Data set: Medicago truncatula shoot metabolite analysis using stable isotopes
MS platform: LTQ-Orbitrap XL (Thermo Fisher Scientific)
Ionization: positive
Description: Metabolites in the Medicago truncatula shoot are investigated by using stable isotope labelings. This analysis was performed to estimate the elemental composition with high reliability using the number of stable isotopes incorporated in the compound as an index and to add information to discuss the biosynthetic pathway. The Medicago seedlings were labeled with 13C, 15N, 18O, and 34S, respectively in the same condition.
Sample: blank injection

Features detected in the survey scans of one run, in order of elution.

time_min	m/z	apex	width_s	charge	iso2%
26.17	237.149	8.2e3	23	-	-
26.21	234.090	1.3e4	124	-	-
26.21	300.181	1.1e4	44	-	-
26.21	152.016	8.6e3	153	-	-
26.25	577.261	8.5e3	14	-	-
26.25	132.102	8.2e3	54	-	-
26.25	286.165	7.8e3	21	-	-
26.29	195.091	8.8e3	61	-	-
26.32	260.149	1.2e4	28	-	-
26.32	269.137	9.7e3	216	-	-
26.32	127.075	8.6e3	122	-	-
26.36	202.144	9.0e3	14	-	-
26.36	195.084	8.3e3	39	-	-
26.36	315.180	8.0e3	19	-	-
26.40	329.157	2.7e4	47	-	-
26.40	268.086	2.1e4	9	-	-
26.40	313.177	2.0e4	14	-	-
26.40	314.091	1.9e4	12	-	-
26.40	105.042	1.9e4	525	-	-
26.40	284.058	1.8e4	9	-	-
26.40	577.238	1.1e4	23	-	-
26.40	158.096	8.2e3	57	-	-
26.44	233.138	2.0e4	16	-	-
26.44	137.096	7.7e3	70	-	-
26.48	282.131	1.3e4	283	-	-
26.48	255.122	1.1e4	101	-	-
26.52	111.080	9.2e3	136	-	-
26.52	346.223	7.6e3	94	-	-
26.60	289.043	2.0e4	145	-	-
26.60	577.197	1.1e4	59	-	-
26.60	188.631	9.4e3	28	-	-
26.60	426.234	8.2e3	73	-	-
26.72	532.296	1.0e4	9	-	-
26.72	157.086	1.0e4	30	-	-
26.75	302.196	2.8e4	38	-	-
26.75	216.159	2.2e4	11	-	-
26.75	577.273	1.1e4	21	-	-
26.75	188.625	9.3e3	68	-	-
26.75	319.224	8.7e3	258	-	-
26.79	577.144	1.1e4	26	-	-
26.83	279.120	2.1e4	31	-	-
26.83	241.180	8.6e3	82	-	-
26.83	323.146	8.5e3	136	-	-
26.83	283.154	7.9e3	232	-	-
26.91	245.988	2.6e4	146	-	-
26.91	200.269	1.5e4	43	-	-
26.91	298.162	1.3e4	189	-	-
26.91	801.084	7.9e3	239	-	-
26.95	154.990	1.6e4	184	-	-
26.95	577.222	1.1e4	52	-	-
26.95	367.194	1.0e4	17	-	-
26.95	157.086	1.0e4	14	-	-
26.95	385.204	8.2e3	101	-	-
26.95	272.201	7.9e3	193	-	-
26.99	120.015	1.1e4	70	-	-
26.99	172.977	7.7e3	70	-	-
27.03	197.128	9.0e3	99	-	-
27.03	339.141	8.8e3	40	-	-
27.07	147.031	2.2e4	427	-	-
27.07	257.138	1.7e4	54	-	-
27.07	322.186	1.2e4	160	-	-
27.07	179.107	9.4e3	28	-	-
27.07	352.197	9.2e3	107	-	-
27.07	577.260	7.9e3	24	-	-
27.11	186.572	3.0e4	12	-	-
27.11	255.073	2.2e4	14	-	-
27.11	228.136	1.8e4	12	-	-
27.11	352.061	1.4e4	10	-	-
27.11	235.154	1.3e4	26	-	-
27.11	275.047	1.2e4	7	-	-
27.11	225.148	9.7e3	146	-	-
27.15	104.030	1.7e4	17	-	-
27.15	577.322	8.0e3	21	-	-
27.15	252.101	7.7e3	117	-	-
27.19	394.207	9.8e3	36	-	-
27.23	326.254	2.8e4	26	-	-
27.27	674.484	8.0e3	137	-	-
27.31	188.624	9.2e3	89	-	-
27.31	188.608	8.8e3	357	-	-
27.31	157.085	8.1e3	26	-	-
27.31	243.122	7.7e3	203	-	-
27.34	596.378	9.7e3	9	-	-
27.38	251.126	1.6e4	33	-	-
27.38	165.113	1.3e4	115	-	-
27.38	274.201	1.3e4	21	-	-
27.38	157.086	8.5e3	58	-	-
27.38	272.151	8.2e3	71	-	-
27.42	288.175	9.0e3	23	-	-
27.42	299.258	7.7e3	50	-	-
27.46	577.025	1.2e4	23	-	-
27.46	120.015	1.2e4	35	-	-
27.46	188.621	9.8e3	67	-	-
27.46	188.629	9.6e3	58	-	-
27.46	188.623	9.3e3	108	-	-
27.46	223.013	8.4e3	47	-	-
27.50	133.086	1.6e4	19	-	-
27.50	145.122	1.3e4	16	-	-
27.50	577.138	9.9e3	26	-	-
27.50	188.639	8.7e3	183	-	-
27.50	188.641	8.4e3	107	-	-
